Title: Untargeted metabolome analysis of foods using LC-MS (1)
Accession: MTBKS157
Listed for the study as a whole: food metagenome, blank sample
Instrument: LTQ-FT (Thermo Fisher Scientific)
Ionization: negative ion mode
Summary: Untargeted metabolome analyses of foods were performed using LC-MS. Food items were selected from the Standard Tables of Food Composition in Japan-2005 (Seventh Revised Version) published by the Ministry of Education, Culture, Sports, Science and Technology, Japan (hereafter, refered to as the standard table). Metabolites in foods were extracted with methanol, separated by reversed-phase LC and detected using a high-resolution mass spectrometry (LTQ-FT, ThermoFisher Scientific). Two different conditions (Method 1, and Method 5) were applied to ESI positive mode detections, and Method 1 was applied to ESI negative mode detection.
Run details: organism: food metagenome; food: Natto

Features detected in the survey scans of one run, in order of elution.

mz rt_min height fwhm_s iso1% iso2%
668.362 36.74 3.4e6 10 30 4
587.305 36.76 1.1e6 10 22 2
1232.568 36.81 7.8e5 22 55 15
615.779 36.81 4.3e5 20 50 -
1153.406 36.84 2.1e6 29 47 18
694.306 36.86 4.8e5 25 30 5
555.352 36.89 6.4e5 11 21 -
530.284 36.94 7.8e5 12 23 -
654.346 36.96 1.7e6 11 23 3
1049.447 37.04 4.6e5 16 49 13
1131.484 37.15 4.4e5 16 50 15
443.288 37.20 4.0e5 13 16 -
655.330 37.29 5.3e6 30 28 4
895.406 37.43 5.5e5 24 36 9
1202.521 37.49 3.9e5 17 50 19
243.171 37.66 1.9e6 12 9 -
487.350 37.66 1.1e6 15 22 2
387.166 37.69 2.0e6 15 16 1
775.339 37.69 4.8e5 12 35 10
686.373 37.72 5.3e5 12 26 5
837.364 37.78 5.7e5 14 36 8
477.272 37.83 3.5e5 13 27 -
630.310 37.89 4.5e5 11 22 -
763.424 37.94 7.9e5 13 34 8
1045.508 37.97 7.6e5 24 46 16
569.367 37.99 5.3e5 13 25 5
519.245 37.99 4.8e5 13 26 -
565.251 37.99 3.5e5 11 23 -
601.284 38.08 2.3e6 27 26 2
621.289 38.08 8.0e5 12 29 5
568.336 38.08 6.8e5 14 28 -
1068.571 38.10 7.3e5 14 54 16
1260.663 38.15 1.0e6 12 59 19
564.268 38.18 5.6e5 11 24 4
557.294 38.18 3.2e5 12 20 -
567.352 38.23 4.6e5 13 28 -
1055.504 38.31 7.0e5 25 45 14
773.406 38.36 3.7e5 36 35 -
305.070 38.39 1.9e6 19 9 3
823.307 38.49 7.9e5 13 33 8
717.253 38.52 3.5e5 12 31 7
517.229 38.54 9.2e5 13 20 2
578.247 38.59 6.7e6 14 26 3
560.237 38.59 3.9e5 14 25 4
583.346 38.62 9.8e5 12 27 4
587.235 38.62 3.5e5 16 28 -
513.200 38.72 3.3e5 12 22 -
440.183 38.81 4.3e5 13 23 -
449.109 38.89 3.3e5 15 19 -
1263.525 38.92 7.4e5 21 66 23
1086.440 38.92 6.8e5 26 50 17
916.528 39.00 4.1e5 12 39 10
305.070 39.02 1.2e6 18 9 4
896.474 39.19 5.4e5 21 41 9
1079.492 39.19 4.3e5 24 52 19
774.390 39.21 6.7e5 13 30 5
827.416 39.24 1.9e6 24 36 8
1153.407 39.24 3.2e5 29 46 -
978.445 39.27 3.4e5 26 46 13
597.362 39.29 4.1e5 11 27 -
629.424 39.29 3.8e5 9 23 -
314.209 39.32 4.1e5 16 16 -
657.382 39.39 1.2e6 13 28 4
659.435 39.42 3.3e5 19 32 -
564.304 39.45 7.2e5 15 28 -
787.400 39.45 6.6e5 26 32 9
1219.573 39.45 5.0e5 21 32 9
344.219 39.51 1.9e6 12 13 -
689.445 39.54 2.0e6 12 31 4
622.382 39.54 1.1e6 12 33 4
277.156 39.54 4.1e5 15 14 -
1218.567 39.59 9.1e5 24 - -
645.310 39.67 9.8e5 13 25 5
1033.461 39.81 5.2e5 23 44 -
962.423 39.86 1.5e6 25 44 10
808.374 39.89 5.8e5 24 37 8
512.309 39.89 3.5e5 13 26 -
623.162 39.92 5.2e5 15 27 5
1034.444 39.97 6.1e5 24 55 -
871.348 40.00 2.8e6 26 42 10
493.267 40.03 4.5e5 13 20 -
928.392 40.08 6.6e5 14 40 10
611.377 40.13 3.5e6 12 30 3
1219.551 40.15 1.2e6 22 60 18
963.408 40.18 4.5e5 25 41 11
860.438 40.18 4.3e5 11 33 8
677.314 40.37 3.7e6 26 29 5
587.304 40.39 4.2e6 12 25 2
791.358 40.44 2.6e6 26 34 7
277.156 40.51 1.1e6 12 12 -
555.319 40.51 6.2e5 12 29 3
651.299 40.54 7.3e5 13 23 4
425.277 40.54 4.3e5 17 17 -
1054.582 40.54 3.4e5 13 50 19
430.210 40.61 8.2e5 14 19 -
555.246 40.61 3.9e5 16 29 -
872.453 40.67 4.2e5 12 35 7
427.293 40.74 5.8e5 12 17 -
621.289 40.76 1.1e6 14 27 4
740.399 40.76 1.0e6 30 38 8
443.251 40.76 4.3e5 14 17 -
767.431 40.87 5.9e5 14 33 6
595.130 40.90 2.0e6 16 26 3
593.258 40.95 1.4e6 15 23 4
525.305 40.95 3.5e5 11 28 -
663.300 40.97 8.6e5 25 31 5
1012.497 41.00 1.6e6 21 48 11
534.257 41.03 6.2e5 14 22 4
362.209 41.06 3.4e5 15 18 -
778.320 41.09 8.9e5 14 40 8
872.333 41.18 4.7e5 28 37 11
732.278 41.18 4.0e5 15 36 8
652.331 41.23 7.6e5 15 28 4
860.438 41.29 3.9e5 13 35 7
758.351 41.33 6.6e5 25 - -
768.416 41.33 5.5e5 26 32 -
565.120 41.45 9.7e5 18 24 4
253.051 41.45 4.3e5 24 16 -
415.104 41.48 1.4e6 23 18 -
831.215 41.48 6.8e5 15 38 11
461.109 41.51 5.1e6 21 21 2
877.219 41.51 4.5e6 18 46 12
726.404 41.55 2.1e6 20 32 6
595.130 41.57 4.8e6 19 26 3
1011.242 41.57 1.3e6 14 48 14
553.336 41.57 4.6e5 16 28 -
911.337 41.60 1.2e6 10 48 12
495.225 41.63 8.2e5 13 25 -
406.199 41.66 3.8e5 8 - -
792.343 41.69 7.8e5 28 35 6
609.147 41.69 3.7e5 16 27 -
647.305 41.71 5.9e5 16 30 5
560.273 41.71 5.9e5 15 25 -
406.198 41.81 9.2e5 9 19 -
625.299 41.83 6.7e5 14 31 4
688.367 41.91 2.0e6 13 30 5
583.274 41.91 5.6e5 16 24 4
910.361 41.91 3.5e5 25 49 -
565.120 41.99 3.4e6 18 25 3
748.353 41.99 5.0e5 17 32 6
491.120 42.05 1.5e6 17 21 2
445.114 42.05 4.7e5 17 17 -
937.242 42.08 8.0e5 12 45 14
762.289 42.08 4.0e5 12 37 -
595.130 42.14 2.2e6 14 26 4
839.466 42.16 6.4e6 32 45 10
512.309 42.16 4.2e5 13 23 -
677.315 42.24 1.7e6 13 29 5
823.327 42.26 5.1e5 30 39 -
535.110 42.28 6.3e5 17 23 3
507.247 42.31 5.3e5 14 24 3
835.385 42.42 6.7e5 18 36 10
768.415 42.47 1.6e6 18 34 7
565.120 42.56 1.4e6 18 25 3
342.240 42.61 4.6e5 13 14 -
719.472 42.61 4.4e5 11 36 7
685.487 42.61 3.4e5 10 31 7
376.224 42.64 3.6e5 13 19 -
801.211 42.64 3.3e5 15 34 9
535.109 42.77 1.2e6 18 22 3
349.012 42.77 5.5e5 8 - -
608.273 42.80 6.2e5 15 31 5
349.012 42.86 6.6e5 9 14 -
1044.481 42.89 6.1e5 12 52 14
595.130 43.06 1.5e6 15 24 3
593.151 43.11 3.5e5 30 25 -
623.377 43.17 5.5e5 12 29 6
574.289 43.24 1.0e6 15 23 3
735.311 43.31 5.9e5 13 33 7
730.342 43.31 5.2e5 15 31 7
664.295 43.34 3.7e5 13 76 -
535.110 43.36 4.4e5 16 24 4
376.224 43.38 3.8e5 13 20 -
316.167 43.38 3.2e5 13 15 -
570.351 43.49 4.5e6 15 26 4
629.294 43.52 9.6e5 18 30 5
565.120 43.55 7.2e5 17 23 -
595.131 43.58 7.3e5 14 26 -
611.377 43.79 6.6e5 12 26 4
985.538 43.85 9.6e5 16 54 12
570.351 43.96 1.7e6 14 24 3
855.448 44.05 7.7e5 14 41 9
639.157 44.11 9.0e5 14 27 4
593.151 44.11 5.6e5 16 25 5
565.120 44.11 3.8e5 18 32 -
568.318 44.28 3.6e5 14 24 4
465.218 44.34 2.0e6 13 21 4
931.444 44.34 4.6e5 11 49 9
566.226 44.38 6.2e5 16 26 4
470.241 44.41 4.5e5 13 18 -
376.224 44.41 4.1e5 13 20 -
855.448 44.49 4.0e5 13 33 9
491.251 44.52 1.5e6 16 22 2
715.352 44.52 3.5e5 18 30 7
603.351 44.59 4.6e5 14 26 4
356.256 44.68 4.9e5 24 15 -
713.519 44.68 4.7e5 14 37 7
560.273 44.73 8.2e5 15 24 3
809.479 44.73 4.9e5 13 31 8
704.258 44.93 3.9e5 22 33 7
605.262 45.05 4.1e5 20 33 6
671.220 45.13 3.4e5 16 - -
694.287 45.17 2.2e6 13 29 5
811.457 45.37 7.0e5 13 36 9
767.831 45.45 5.5e5 20 70 -
590.356 45.45 3.3e5 15 28 -
356.256 45.57 4.2e5 12 17 -
713.519 45.57 3.6e5 11 34 8
595.130 45.60 3.4e6 16 26 3
550.362 45.69 4.8e5 14 29 4
694.288 45.69 3.3e5 12 23 6
656.296 45.77 2.6e6 15 62 -
1267.598 45.80 2.6e6 12 88 24
1268.100 45.80 2.0e6 10 118 -
633.295 45.80 8.5e5 15 - -
774.332 45.88 1.1e6 32 36 7
849.349 45.88 4.3e5 14 78 -
677.388 45.94 9.1e5 13 30 6
997.226 46.01 7.0e5 26 40 14
1027.237 46.05 8.5e5 19 46 14
863.205 46.10 1.6e6 18 46 12
629.267 46.10 4.6e5 24 24 4
583.261 46.10 3.2e5 22 30 -
477.104 46.13 5.3e6 23 21 1
909.209 46.13 4.2e6 20 45 13
431.098 46.13 4.2e6 26 19 1
269.046 46.13 6.9e5 26 14 -
1295.315 46.13 3.4e5 14 86 -
1079.259 46.13 3.4e5 16 114 -
822.347 46.25 4.7e5 13 48 10
787.268 46.25 4.1e5 15 34 7
947.225 46.28 5.6e6 15 50 15
560.237 46.28 5.4e5 29 25 4
952.553 46.28 3.9e5 31 48 14
840.300 46.28 3.2e5 15 49 8
1069.249 46.32 4.6e5 12 49 15
515.119 46.35 2.8e6 17 24 2
637.141 46.35 2.2e6 15 26 4
1031.248 46.35 1.5e6 12 52 15
565.120 46.35 1.3e6 59 24 -
740.327 46.39 3.7e5 14 33 6
648.300 46.48 4.7e5 18 65 -
1251.605 46.50 4.7e5 14 71 23
455.324 46.53 9.8e5 13 19 1
535.110 46.53 9.7e5 17 21 2
625.393 46.70 1.0e6 12 26 5
1202.597 46.76 9.7e5 14 61 23
519.283 46.87 4.7e5 15 22 -
637.140 46.92 3.5e6 18 28 4
573.247 46.92 4.9e5 17 27 4
1309.608 46.95 8.6e5 13 69 22
677.303 46.95 6.7e5 15 68 -
620.330 47.01 1.2e6 13 28 4
657.346 47.01 5.8e5 17 25 4
607.130 47.06 1.9e6 17 26 -
653.240 47.09 3.8e5 16 30 5
538.267 47.21 6.2e5 14 23 3
526.361 47.21 5.0e5 12 24 -
633.295 47.24 4.5e5 14 61 -
1221.595 47.24 3.7e5 14 69 22
760.389 47.32 4.0e5 15 33 8
1229.646 47.35 5.7e5 19 65 21
721.357 47.35 5.0e5 15 38 8
607.130 47.49 2.2e6 24 26 4
516.283 47.49 6.5e5 12 23 3
637.141 47.53 1.5e6 17 27 4
595.131 47.58 8.0e5 17 24 4
683.435 47.64 4.6e5 14 30 -
373.187 47.67 1.4e6 9 - -
673.357 47.72 4.1e5 14 34 10
1105.545 47.75 1.6e6 17 65 17
747.381 47.75 1.3e6 12 34 7
1106.047 47.75 5.4e5 15 190 -
552.269 47.75 4.7e5 22 - -
739.366 47.75 3.7e5 12 72 -
1207.578 47.78 5.2e5 15 137 -
575.271 47.81 1.2e6 22 64 -
1310.612 47.84 3.4e5 15 35 -
431.099 47.90 3.5e5 17 23 -
616.288 47.92 1.2e6 15 29 4
1181.563 47.95 3.3e5 12 55 26
1289.662 47.98 7.0e5 21 73 30
565.120 48.01 4.4e5 19 23 4
595.131 48.04 8.1e5 15 22 -
772.424 48.15 8.1e6 14 42 10
1309.608 48.18 1.9e6 17 76 24
677.303 48.22 1.1e6 18 66 -
1310.111 48.22 4.6e5 17 39 5
539.252 48.25 6.7e5 18 28 3
577.120 48.27 9.2e5 18 24 4
560.266 48.30 4.5e5 14 51 -
1075.536 48.33 3.8e5 18 59 20
637.141 48.45 8.8e5 26 27 -
467.213 48.56 3.6e6 14 18 1
421.208 48.56 2.9e6 14 16 1
503.120 48.65 1.3e6 15 24 2
961.242 48.65 4.2e5 13 55 17
457.114 48.68 5.5e5 15 22 3
1235.610 48.68 4.5e5 17 67 23
517.231 48.81 3.4e5 22 25 -
766.473 48.90 4.7e5 14 35 7
677.302 48.98 3.8e6 18 69 -
1309.608 48.98 3.7e6 12 91 25
1310.110 48.98 2.6e6 12 127 -
654.300 48.98 1.0e6 18 - -
607.131 49.10 7.9e5 21 27 6
1151.552 49.25 5.2e5 20 60 20
698.307 49.49 1.1e6 14 69 -
743.349 49.52 2.9e6 14 36 7
1351.617 49.58 1.8e6 15 78 28
669.305 49.58 9.2e5 15 58 -
1352.120 49.58 3.8e5 14 39 8
1293.617 49.61 3.9e5 16 80 25
429.251 49.61 3.5e5 14 23 -
577.120 49.69 4.6e5 22 25 4
747.329 49.72 5.6e6 15 39 6
690.308 49.72 4.4e5 14 31 4
415.140 49.79 9.1e5 13 17 2
637.140 49.85 2.6e6 19 28 4
698.307 49.95 9.9e5 15 63 -
1135.558 50.01 3.3e5 20 57 23
741.333 50.13 1.8e6 15 38 7
992.418 50.16 8.5e5 15 52 16
1038.424 50.16 6.7e5 15 55 15
536.309 50.22 4.0e5 17 23 -
607.130 50.32 1.7e6 23 25 4
269.046 50.32 5.6e5 10 - -
910.395 50.35 7.6e5 16 46 12
1169.264 50.39 1.4e6 12 54 18
1147.556 50.39 4.9e5 18 56 20
1139.253 50.42 9.8e5 14 56 19
269.046 50.42 7.4e5 15 14 -
778.379 50.42 3.7e5 15 35 9
531.114 50.45 6.6e6 21 27 3
1063.237 50.45 5.4e6 17 54 18
431.099 50.45 6.0e5 21 21 -
1249.625 50.57 6.7e5 14 69 23
890.371 50.57 5.0e5 12 111 -
647.310 50.63 1.4e6 16 63 -
624.308 50.63 6.8e5 16 64 -
491.161 50.63 4.2e5 24 21 4
577.120 50.75 1.1e6 24 27 3
1335.623 50.75 3.5e5 17 72 28
637.141 50.94 1.0e6 29 27 6
1351.614 51.06 1.6e6 15 77 23
698.307 51.06 1.1e6 22 70 -
1352.117 51.09 4.1e5 14 38 7
596.276 51.12 2.0e6 19 56 -
1249.590 51.12 1.2e6 14 137 -
573.274 51.12 5.7e5 19 58 -
1147.558 51.17 7.7e5 22 66 18
568.408 51.25 6.4e5 19 29 3
555.261 51.34 1.1e6 19 33 4
448.292 51.37 3.2e5 14 23 -
632.305 51.43 6.3e5 14 56 -
1219.615 51.43 4.6e5 14 68 25
743.350 51.46 3.4e5 14 33 8
1031.505 51.49 5.7e5 19 114 -
639.445 51.54 3.9e5 13 30 6
807.348 51.63 7.4e5 15 42 10
943.493 51.63 6.3e5 15 51 14
698.308 51.70 4.9e5 14 27 4
1165.569 51.74 3.9e5 14 66 23
581.271 51.77 6.5e5 16 60 -
1117.548 51.77 4.5e5 14 70 -
1149.574 51.77 3.2e5 18 64 25
1035.504 51.81 3.3e5 16 46 15
628.203 51.84 4.6e6 18 32 5
1189.568 51.94 6.0e5 16 66 23
1351.617 52.12 2.7e6 21 88 25
1352.119 52.12 1.7e6 17 136 -
698.306 52.19 2.7e6 23 70 -
675.305 52.23 7.3e5 23 - -
732.302 52.43 9.1e5 21 29 5
720.314 52.52 3.0e6 17 38 6
1189.567 52.55 1.0e6 18 67 26
473.109 52.55 6.7e5 19 21 2
917.536 52.55 4.7e5 16 47 14
519.115 52.55 3.6e5 17 22 -
690.310 52.88 8.8e5 23 66 -
1335.624 52.96 4.3e5 21 74 23
630.182 53.03 3.3e5 17 29 5
1159.557 53.14 3.3e5 16 61 24
731.470 53.31 7.6e6 16 40 8
1393.631 53.34 1.7e6 18 83 34
1394.134 53.37 4.8e5 13 45 7
933.370 53.40 7.1e5 15 107 -
519.114 53.47 2.9e6 17 21 2
993.231 53.47 1.6e6 14 48 15
947.226 53.47 6.0e5 14 48 14
633.283 53.47 4.7e5 24 - -
473.109 53.50 4.4e6 19 22 1
1135.557 53.57 8.0e5 29 60 22
1089.552 53.57 5.9e5 24 56 20
732.302 53.63 3.4e6 16 34 5
1189.567 53.66 1.2e6 16 63 22
617.282 53.68 4.8e5 16 61 -
675.305 53.96 4.5e5 17 68 -
1019.508 54.03 5.4e5 17 55 17
530.266 54.03 4.0e5 17 20 3
